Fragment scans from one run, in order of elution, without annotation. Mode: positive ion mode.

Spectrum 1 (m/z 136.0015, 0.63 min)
65.0080	100
92.0235	50
77.0093	40
66.0165	20
67.0278	13
76.0071	12
94.0444	11
91.0233	6
119.0378	6
93.0174	5
120.0310	5
109.0546	5
54.0212	3
55.9265	3
68.0231	3
78.0108	3
64.0072	3
82.0428	2

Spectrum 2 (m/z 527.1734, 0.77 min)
203.0508	100
365.1012	61
185.0427	36
143.0211	22
157.0135	19
144.0163	17
167.0128	17
187.0241	16
169.0151	15
156.0254	14
155.0150	13
84.0790	12
204.0462	12
228.0573	12
247.0503	12
245.0540	12
141.0095	11
81.0322	11
129.0138	11
199.0242	11
145.0050	11
158.9990	11
275.0775	11
367.1174	11
201.0151	10
85.0272	10
97.0281	10
246.0479	10

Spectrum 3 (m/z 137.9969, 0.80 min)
92.0491	100
79.0389	49
65.0377	39
78.0307	35
76.0178	31
93.0529	28
80.0480	25
67.0412	21
75.0115	18
66.0298	17
77.0219	9
63.0175	7
94.0583	6
95.0730	6
98.0141	5
91.0428	4
82.0687	4
62.0113	4
68.0805	3
64.0252	3
108.8965	3
118.9239	3
74.0013	2
52.0278	2
59.9280	2
81.0377	2
127.8544	2

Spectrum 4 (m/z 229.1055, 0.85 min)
70.0632	100
96.0811	41
68.0485	14
71.0652	11
79.0552	8
94.0602	8
102.0121	7
129.0719	6
72.9333	6
67.9337	6
80.0406	5
75.0239	5
113.0432	5
69.0564	5
98.9725	4
114.0483	4
57.9443	4
77.0380	4
67.0379	3
80.9420	3
98.0161	3
130.0710	3
186.0488	3
81.0524	3
115.0513	3
131.0178	3
140.0418	3
171.0481	3

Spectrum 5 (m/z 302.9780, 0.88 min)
89.0354	100
145.0247	50
117.0305	34
127.0160	21
101.0349	16
99.0173	13
201.0151	13
173.0206	12
77.0344	12
183.0082	11
103.0189	11
75.0203	10
63.0207	10
90.0421	7
91.0506	6
129.0347	6
155.0099	6
98.0121	5
62.0129	5
74.0118	5
146.0268	4
79.0516	4
163.0413	4
157.0263	3
128.0210	3
78.0416	3
118.0331	3
147.0398	3

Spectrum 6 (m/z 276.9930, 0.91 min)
101.0391	100
129.0324	61
91.0546	47
75.0203	47
77.0380	41
111.0206	23
102.0431	19
130.0407	18
74.0136	17
113.0389	15
157.0289	13
65.0377	12
119.0489	11
185.0204	10
89.0392	9
152.0589	9
79.0170	8
95.0052	8
118.0442	7
103.0501	7
133.0208	7
183.0359	7
132.9099	7
90.0480	6
63.0223	6
128.0650	6
92.0608	6
158.0252	5

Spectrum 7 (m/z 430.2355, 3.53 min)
149.0963	100
93.0687	20
91.0584	19
105.0662	18
79.0516	16
121.1026	15
125.0956	13
159.0815	13
77.0380	11
144.1022	11
172.0960	10
129.0766	10
150.0998	10
157.1007	10
119.0824	10
98.0708	9
109.0631	9
161.0982	9
205.1291	9
67.0529	8
117.0792	7
137.0938	7
139.0822	7
141.0703	7
157.9969	7
128.0604	6
107.0448	6
81.0303	6

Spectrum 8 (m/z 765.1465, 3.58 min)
501.0140	100
513.0060	73
528.9963	51
473.0175	51
556.9998	47
301.0035	32
303.0089	31
457.0240	30
485.0095	25
153.0166	24
503.0219	23
502.0129	22
429.0221	21
407.0035	20
559.0152	20
445.0227	14
514.0167	14
273.0046	14
475.0399	13
417.0247	11
530.0132	10
474.0148	9
447.0363	9
558.0095	8
302.0125	8
401.0321	8
379.0083	7
541.0215	7

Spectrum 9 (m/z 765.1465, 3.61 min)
501.0140	100
513.0106	65
529.0057	48
473.0175	45
557.0095	38
300.9964	37
303.0125	33
153.0166	25
406.9994	24
457.0153	23
485.0185	20
559.0201	19
502.0129	18
273.0080	16
503.0311	16
429.0390	15
445.0227	15
514.0074	12
475.0221	12
474.0148	11
379.0083	10
417.0331	10
302.0054	10
530.0132	10
558.0143	9
447.0406	8
603.0092	8
401.0239	7

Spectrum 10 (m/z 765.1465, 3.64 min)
501.0140	100
513.0106	58
529.0057	48
473.0175	47
556.9998	44
407.0076	38
153.0192	36
301.0035	35
303.0196	33
485.0185	24
457.0284	21
503.0219	21
429.0221	20
559.0201	19
273.0080	17
445.0184	16
379.0083	15
502.0129	14
514.0260	12
475.0310	11
474.0104	11
447.0363	11
417.0289	9
401.0321	9
530.0273	9
558.0143	9
302.0054	7
541.0024	7

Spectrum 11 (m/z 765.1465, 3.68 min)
501.0049	100
407.0076	84
153.0166	80
513.0060	69
529.0057	59
473.0175	59
303.0161	52
556.9998	51
300.9964	37
379.0083	34
485.0275	32
429.0305	29
273.0012	24
457.0196	23
474.0282	23
503.0219	22
502.0221	20
475.0310	20
445.0227	19
514.0260	18
125.0223	18
559.0249	17
302.0054	17
417.0289	14
401.0444	14
530.0085	14
81.0285	13
447.0320	11

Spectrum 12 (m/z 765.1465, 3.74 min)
407.0035	100
153.0166	82
501.0049	47
379.0162	31
513.0106	30
473.0175	26
529.0057	22
303.0125	20
556.9998	20
300.9964	19
485.0185	15
457.0240	15
408.0113	9
502.0221	9
503.0219	9
429.0221	9
453.0087	8
125.0201	8
559.0152	8
273.0046	8
445.0313	7
351.0131	7
474.0327	7
514.0121	6
389.0359	6
417.0247	5
475.0489	5
301.9983	5

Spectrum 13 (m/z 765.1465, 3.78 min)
153.0166	100
407.0076	97
501.0049	82
513.0060	49
529.0104	39
473.0131	37
556.9949	30
379.0003	29
303.0161	29
301.0000	28
457.0240	28
485.0185	21
273.0080	21
125.0223	16
429.0305	16
445.0227	16
503.0403	15
502.0129	15
559.0152	14
514.0121	13
401.0321	10
474.0237	9
417.0164	9
475.0399	8
351.0208	8
541.0120	8
557.9998	7
408.0031	6

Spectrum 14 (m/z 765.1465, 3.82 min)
501.0049	100
407.0076	94
153.0192	89
513.0060	62
473.0175	58
529.0057	54
303.0161	46
557.0046	38
301.0035	38
379.0083	35
457.0153	30
485.0185	29
502.0129	23
429.0305	21
503.0219	20
445.0313	19
273.0080	18
474.0237	18
475.0444	17
447.0320	15
559.0201	14
514.0214	14
417.0331	13
125.0178	13
302.0090	12
401.0321	11
351.0131	10
558.0046	9

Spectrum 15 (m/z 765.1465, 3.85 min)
501.0140	100
407.0035	57
513.0106	53
473.0175	52
153.0192	49
529.0057	44
556.9998	43
303.0161	37
301.0000	33
457.0240	25
485.0185	24
503.0311	22
379.0123	21
429.0305	18
502.0129	18
474.0148	18
445.0227	17
273.0012	15
559.0297	15
514.0121	12
475.0399	12
417.0247	12
125.0223	11
530.0085	11
447.0406	10
401.0280	9
302.0019	8
558.0095	8

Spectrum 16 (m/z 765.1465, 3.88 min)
501.0140	100
513.0106	65
407.0035	64
153.0166	54
529.0057	48
473.0220	42
300.9964	40
557.0046	38
303.0161	34
485.0140	28
379.0083	24
429.0221	21
457.0327	20
503.0219	19
502.0175	18
559.0152	16
447.0363	12
273.0046	12
474.0237	12
514.0167	12
445.0227	12
475.0310	11
401.0321	9
541.0120	9
458.0262	9
417.0206	9
530.0038	8
558.0095	8

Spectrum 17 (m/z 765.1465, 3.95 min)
501.0140	100
513.0060	62
407.0076	61
153.0166	61
473.0175	57
529.0151	54
557.0046	41
301.0000	40
303.0125	39
457.0153	35
429.0221	28
445.0184	26
485.0140	25
503.0311	21
273.0046	21
502.0129	20
559.0201	20
379.0083	20
475.0399	18
530.0132	15
514.0260	14
474.0371	14
417.0331	13
125.0269	13
447.0363	12
458.0306	12
302.0125	12
541.0024	12

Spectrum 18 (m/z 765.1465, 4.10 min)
501.0140	100
513.0106	71
529.0057	51
557.0046	50
473.0175	47
300.9964	36
303.0161	30
485.0275	24
457.0240	22
559.0152	21
429.0221	19
502.0175	17
503.0266	16
273.0046	15
514.0121	15
153.0192	14
445.0270	13
530.0132	13
475.0310	13
406.9994	12
302.0054	12
474.0327	12
558.0095	10
401.0321	10
417.0331	9
447.0406	9
541.0120	9
504.0320	7

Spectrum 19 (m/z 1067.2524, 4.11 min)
603.0041	100
557.0046	30
559.0152	20
303.0161	16
604.0144	15
621.0131	9
301.0000	9
574.9999	8
513.0106	7
503.0357	6
529.0104	6
558.0143	6
109.0289	5
541.0120	5
81.0303	5
585.0077	4
501.0186	4
560.0364	4
622.0332	3
304.0213	3
576.0209	3
605.0104	2
301.9983	2
531.0170	2

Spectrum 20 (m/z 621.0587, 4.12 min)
429.0305	100
401.0321	70
457.0196	64
272.9978	63
473.0086	59
501.0049	59
153.0217	53
417.0289	53
373.0332	52
389.0359	50
445.0097	49
485.0095	49
303.0161	38
125.0223	33
301.0035	32
474.0237	30
458.0437	28
430.0398	27
285.0031	27
413.0233	27
189.0188	26
402.0406	24
217.0152	22
513.0106	22
302.0090	22
317.0437	22
245.0124	20
345.0396	20

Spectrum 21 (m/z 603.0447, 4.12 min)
273.0080	100
429.0305	96
189.0188	65
303.0125	49
217.0121	48
245.0124	47
302.0090	44
301.0000	44
389.0278	43
445.0270	41
401.0321	40
473.0086	36
417.0331	35
457.0153	33
373.0530	32
485.0185	30
257.0088	28
501.0186	27
153.0192	27
345.0434	26
285.0031	25
299.0614	24
413.0316	24
274.0130	19
317.0510	18
374.0455	17
390.0293	17
218.0230	17

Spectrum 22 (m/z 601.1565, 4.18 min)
329.0650	100
153.0166	62
299.0543	53
300.0600	40
311.0575	36
125.0223	14
283.0583	10
330.0716	9
137.0220	6
301.0710	5
325.0687	4
313.0634	4
312.0614	4
287.0516	3
149.0239	3
177.0212	3
339.0834	3
79.0152	3
165.0198	2
353.0669	2
272.0656	2

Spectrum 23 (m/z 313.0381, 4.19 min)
165.0172	100
121.0283	76
138.0297	45
110.0354	38
145.0272	30
65.0394	29
68.9952	29
93.0332	28
137.0267	25
283.0583	22
255.0608	22
81.0285	20
91.0546	18
119.0511	16
124.0132	16
118.0420	16
149.0239	15
127.0529	12
157.0622	12
97.0281	12
229.0533	12
181.0620	11
115.0557	11
123.0059	11
82.0428	11
166.0280	10
152.0665	10
79.0152	10

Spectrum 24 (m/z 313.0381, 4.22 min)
165.0198	100
121.0283	84
110.0354	61
138.0321	52
79.0170	38
93.0332	35
283.0583	35
255.0641	33
81.0303	31
65.0361	30
137.0267	28
68.9969	27
91.0546	24
145.0247	23
118.0398	21
115.0579	19
124.0155	19
149.0239	18
181.0620	18
97.0301	18
229.0533	17
119.0489	17
125.0223	17
166.0201	16
128.0581	15
157.0673	15
82.0428	12
131.0483	12

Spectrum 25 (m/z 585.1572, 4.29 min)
313.0707	100
284.0678	63
283.0617	59
153.0166	28
295.0589	27
314.0743	11
121.0261	8
285.0722	8
125.0223	8
297.0762	7
256.0715	4
271.0608	4
323.0871	3
296.0614	3
309.0759	2

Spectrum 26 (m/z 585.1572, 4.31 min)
313.0707	100
284.0678	61
283.0617	59
295.0589	28
153.0166	26
314.0743	12
285.0722	8
297.0762	7
121.0261	7
125.0223	7
256.0715	4
271.0608	3
323.0944	3
296.0614	2
337.0744	2

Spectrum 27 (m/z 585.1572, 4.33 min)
313.0707	100
153.0166	62
283.0617	60
284.0678	51
295.0589	42
125.0223	19
267.0670	14
314.0743	10
121.0261	7
285.0722	6
297.0762	5
309.0759	4
296.0614	4
149.0214	4
271.0608	3
165.0172	3
177.0185	3
323.0944	3
256.0715	3
79.0152	3
337.0744	2
154.0231	2

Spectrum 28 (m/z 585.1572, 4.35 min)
153.0166	100
313.0707	72
295.0589	59
283.0583	44
267.0637	39
125.0223	30
284.0678	29
309.0759	9
149.0214	8
314.0743	7
296.0614	6
121.0261	6
165.0172	5
177.0185	5
79.0152	4
285.0722	4
154.0205	4
268.0710	4
271.0608	3
281.0789	2
239.0695	2
297.0762	2
270.0512	2
119.0467	2

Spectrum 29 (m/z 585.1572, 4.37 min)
153.0166	100
313.0707	63
295.0589	59
267.0637	40
283.0617	38
125.0223	30
284.0678	21
309.0759	8
149.0214	8
314.0743	6
296.0649	5
121.0261	5
165.0172	4
79.0152	4
177.0185	3
268.0710	3
154.0205	3
285.0722	3
239.0727	2
271.0608	2
281.0789	2
270.0512	2

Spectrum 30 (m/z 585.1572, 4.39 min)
153.0166	100
313.0707	63
295.0589	56
267.0670	36
283.0583	33
125.0223	28
284.0643	17
309.0759	7
149.0239	6
314.0743	5
121.0261	5
296.0649	5
177.0185	4
268.0710	4
165.0145	4
79.0152	4
154.0205	3
271.0608	3
239.0727	2
281.0789	2
285.0756	2
270.0512	2

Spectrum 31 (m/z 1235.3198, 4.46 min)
603.0092	100
324.9949	67
495.0189	62
449.0155	26
477.0131	21
621.0233	12
604.0144	12
496.0209	8
311.0178	7
453.0174	7
325.9990	6
557.0046	5
166.9969	5
559.0152	4
303.0232	4
687.0264	4
153.0217	3
561.0391	3
575.0098	3
421.0203	3
467.0336	3
478.0235	3
301.0000	3
427.0283	3
622.0230	2
585.0077	2
450.0262	2
451.0294	2

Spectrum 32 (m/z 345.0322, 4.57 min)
203.0333	100
129.0347	70
160.0145	65
185.0260	61
157.0289	56
147.0448	54
241.0127	54
175.0395	53
158.0355	47
115.0513	44
213.0249	42
231.0269	40
186.0265	37
101.0391	36
171.0079	35
102.0431	34
145.0272	31
130.0430	27
91.0546	26
244.0014	26
214.0235	26
159.0428	25
89.0373	25
113.0367	25
131.0483	24
173.0206	23
187.0437	23
143.0162	23

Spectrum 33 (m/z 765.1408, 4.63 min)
501.0094	100
513.0106	71
557.0046	49
529.0057	48
473.0086	46
300.9964	44
303.0196	34
457.0196	28
153.0166	27
407.0076	26
485.0185	24
503.0219	23
559.0249	18
445.0227	18
429.0305	18
273.0046	16
502.0129	16
514.0167	12
474.0237	12
530.0179	12
475.0310	11
447.0320	11
557.9998	9
417.0289	9
302.0019	9
379.0083	9
458.0262	9
541.0120	8

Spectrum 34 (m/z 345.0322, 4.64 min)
89.0373	100
145.0321	72
160.0145	71
157.0237	58
115.0557	52
173.0206	52
158.0355	47
214.0265	45
77.0398	43
91.0546	41
148.0514	40
183.0165	40
90.0480	39
203.0363	37
101.0391	36
117.0305	34
201.0151	34
185.0232	32
125.0384	31
82.0446	30
231.0269	29
159.0403	28
119.0534	28
213.0249	28
174.0340	27
103.0501	27
127.0252	25
146.0392	25

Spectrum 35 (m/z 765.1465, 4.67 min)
501.0094	100
513.0106	67
473.0131	50
529.0151	43
303.0161	43
153.0192	42
557.0046	42
407.0035	42
301.0000	37
457.0153	34
485.0185	27
503.0219	22
429.0221	21
445.0270	17
559.0104	17
379.0162	16
272.9978	15
502.0221	14
514.0167	14
474.0148	12
475.0221	12
417.0247	10
447.0406	10
302.0125	9
530.0085	9
486.0284	8
558.0143	8
469.0255	8

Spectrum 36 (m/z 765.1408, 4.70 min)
501.0140	100
513.0153	69
529.0151	48
557.0046	44
407.0076	44
473.0175	42
153.0166	41
303.0125	32
301.0000	31
485.0230	28
457.0196	23
503.0311	21
502.0129	19
273.0012	19
429.0221	18
445.0227	18
379.0083	17
559.0249	15
514.0121	13
530.0226	13
475.0266	12
125.0246	11
474.0327	11
401.0362	11
302.0125	10
417.0206	10
447.0363	9
541.0024	9

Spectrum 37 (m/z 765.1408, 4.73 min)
501.0140	100
513.0060	65
473.0175	50
300.9964	48
556.9949	46
529.0010	37
485.0185	32
153.0192	31
303.0161	31
407.0035	29
457.0240	29
429.0178	21
502.0221	21
503.0266	20
559.0249	19
475.0310	19
273.0147	17
302.0054	14
445.0270	14
474.0237	14
514.0260	13
530.0085	12
401.0239	12
417.0247	11
458.0306	11
379.0003	11
558.0095	10
541.0072	9

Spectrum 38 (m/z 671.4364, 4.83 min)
185.0427	100
509.3423	74
510.3217	31
465.3460	21
186.0516	19
466.3396	18
340.9660	15
342.9979	14
231.0238	14
270.9732	14
302.0090	14
147.0498	13
624.9913	13
81.0285	12
642.9860	12
183.0193	12
235.1126	12
171.1230	12
303.0232	12
207.0294	11
389.0359	11
137.0579	11
153.0318	11
273.0114	11
299.0083	11
557.0529	10
611.2924	10
139.0412	10

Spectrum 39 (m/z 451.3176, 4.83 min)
119.0846	100
105.0683	82
91.0526	64
145.1011	63
131.0834	58
93.0707	40
133.1010	37
143.0847	34
107.0871	29
95.0870	25
117.0659	24
157.1032	23
81.0690	23
159.1228	23
79.0534	23
171.1177	23
156.0944	22
129.0673	19
141.0727	17
144.0973	17
142.0806	15
120.0870	15
147.1168	15
173.1309	15
77.0380	14
195.0437	13
67.0546	13
185.1290	13

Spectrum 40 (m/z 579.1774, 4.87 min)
147.0448	100
119.0467	75
313.0670	58
283.0583	55
284.0678	42
91.0546	28
295.0624	20
285.0722	10
121.0283	8
297.0797	8
148.0464	7
271.0608	6
314.0815	6
323.0944	5
256.0682	5
337.0669	4
309.0759	3
255.0706	3
120.0556	3
296.0649	3
325.0687	3
165.0172	2
267.0737	2
219.0302	2

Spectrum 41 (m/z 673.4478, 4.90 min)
511.3483	100
185.0455	72
467.3520	23
512.3435	19
316.0900	7
153.0242	7
137.0747	6
357.0766	6
431.0969	6
303.0054	6
473.0175	6
468.3477	6
301.0035	5
109.0289	5
222.0596	5
469.3712	5
501.0049	5
401.0280	5
417.9738	5
234.0127	4
364.9761	4
99.0702	4
585.0077	4
167.0763	4
186.0600	4
214.1852	4
191.1571	4
352.9785	4

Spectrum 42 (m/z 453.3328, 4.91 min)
105.0662	100
119.0846	99
91.0506	51
133.0987	48
145.1011	43
131.0858	36
107.0850	36
93.0687	35
95.0830	30
79.0516	26
81.0672	25
147.1143	25
159.1151	24
121.0981	20
143.0872	15
77.0362	14
117.0748	14
67.0513	12
109.0973	12
175.1532	11
129.0719	11
157.1032	11
173.1282	10
223.0425	9
139.0556	8
130.0757	8
144.0973	8
146.1035	8

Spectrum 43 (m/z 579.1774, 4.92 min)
147.0448	100
119.0489	60
283.0617	30
91.0546	27
313.0670	25
284.0678	23
295.0659	10
148.0489	8
267.0670	8
121.0328	7
337.0707	6
309.0795	5
285.0722	5
271.0743	5
120.0534	5
297.0691	5
323.1018	4
165.0224	4
281.0789	3
268.0844	3
314.0670	3
308.0767	3
296.0755	3
255.0771	3
181.0593	3
92.0569	2
239.0632	2
187.0464	2

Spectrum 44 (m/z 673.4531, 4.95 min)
185.0399	100
511.3390	79
379.0202	34
512.3435	30
302.0090	28
467.3476	28
303.0161	27
356.9451	25
414.9716	24
287.0100	23
351.0131	23
253.0714	22
429.0263	22
554.8964	22
445.0184	21
473.0309	21
572.3536	21
541.9547	20
125.0246	19
277.0220	18
374.9523	18
184.2281	18
377.9535	18
468.3433	18
267.0336	17
271.0069	17
301.0035	17
153.0141	16

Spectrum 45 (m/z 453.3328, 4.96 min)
167.0498	100
105.0662	94
139.0556	91
223.0455	88
251.0379	88
119.0869	81
195.0437	73
91.0565	71
323.0319	52
211.0436	50
239.0347	50
145.1011	49
93.0687	48
133.1034	48
267.0269	44
307.0218	41
295.0273	39
351.0208	37
81.0690	35
155.0507	33
279.0246	33
324.0256	30
379.0083	29
131.0834	27
79.0498	27
107.0892	27
117.0703	26
159.1125	26

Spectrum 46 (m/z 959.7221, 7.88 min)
681.3481	100
519.2906	23
682.3526	17
797.5177	9
405.1358	6
347.0987	5
520.3215	4
798.5523	3
683.3684	3

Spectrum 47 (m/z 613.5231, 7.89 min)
95.0830	100
79.0534	75
81.0672	57
93.0687	51
119.0869	47
131.0858	44
145.1011	41
67.0529	41
133.0987	41
91.0526	40
107.0850	37
105.0725	33
159.1228	31
171.1123	28
117.0748	25
135.1126	24
147.1192	23
157.1032	22
109.0995	21
121.1071	20
175.1559	17
143.0872	17
173.1390	16
77.0380	15
146.1060	15
161.1346	15
83.0820	14
185.1290	14

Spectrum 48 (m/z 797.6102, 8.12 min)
519.2952	100
520.3029	14
243.0850	9
95.0830	7
81.0690	7
97.0321	6
93.0687	6
91.0389	5
335.2662	5
85.0272	4
121.1003	4
79.0516	4
185.0455	4
127.0437	3
101.0226	3
107.0808	3
109.0995	3
135.1198	3
119.0891	2
133.0987	2
105.0704	2
149.1338	2

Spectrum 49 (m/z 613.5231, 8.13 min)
81.0690	100
93.0687	96
95.0830	89
91.0546	74
79.0516	70
105.0704	70
119.0846	65
131.0858	57
67.0546	51
145.1011	51
133.1034	49
147.1143	48
107.0850	43
159.1151	41
109.0995	37
121.0981	30
117.0659	28
173.1336	24
135.1198	22
143.0847	20
171.1203	20
157.1007	20
77.0362	18
161.1346	17
185.1290	16
129.0673	14
83.0857	13
187.1472	12

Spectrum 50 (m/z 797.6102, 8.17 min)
519.2906	100
520.2888	18
243.0818	8
93.0667	6
81.0709	6
97.0240	6
95.0830	5
79.0516	5
335.2625	5
121.0981	4
85.0253	4
107.0871	4
135.1174	4
91.0370	4
127.0391	4
109.1016	4
101.0226	4
521.3114	3
203.0567	3
73.0259	3
67.0513	3
99.0458	2
105.0746	2
119.0913	2
123.1194	2

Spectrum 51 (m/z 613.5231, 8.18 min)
81.0672	100
93.0667	88
95.0830	80
119.0869	75
67.0546	71
79.0516	64
107.0829	62
131.0858	58
105.0662	57
91.0546	57
159.1177	55
133.1057	52
145.1011	51
121.0981	49
135.1174	44
109.1016	39
173.1282	34
147.1168	34
117.0703	31
143.0847	26
161.1346	24
129.0719	22
83.0857	21
157.0981	19
185.1373	19
77.0380	18
97.1027	15
171.1203	15

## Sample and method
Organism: Terminalia catappa
Mass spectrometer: Xevo G2-S QTof
Material: leaf water extract
Extract: hot water (100 °C, 30 min)
Latitude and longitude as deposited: 32.88 N, 117.23 W
Project: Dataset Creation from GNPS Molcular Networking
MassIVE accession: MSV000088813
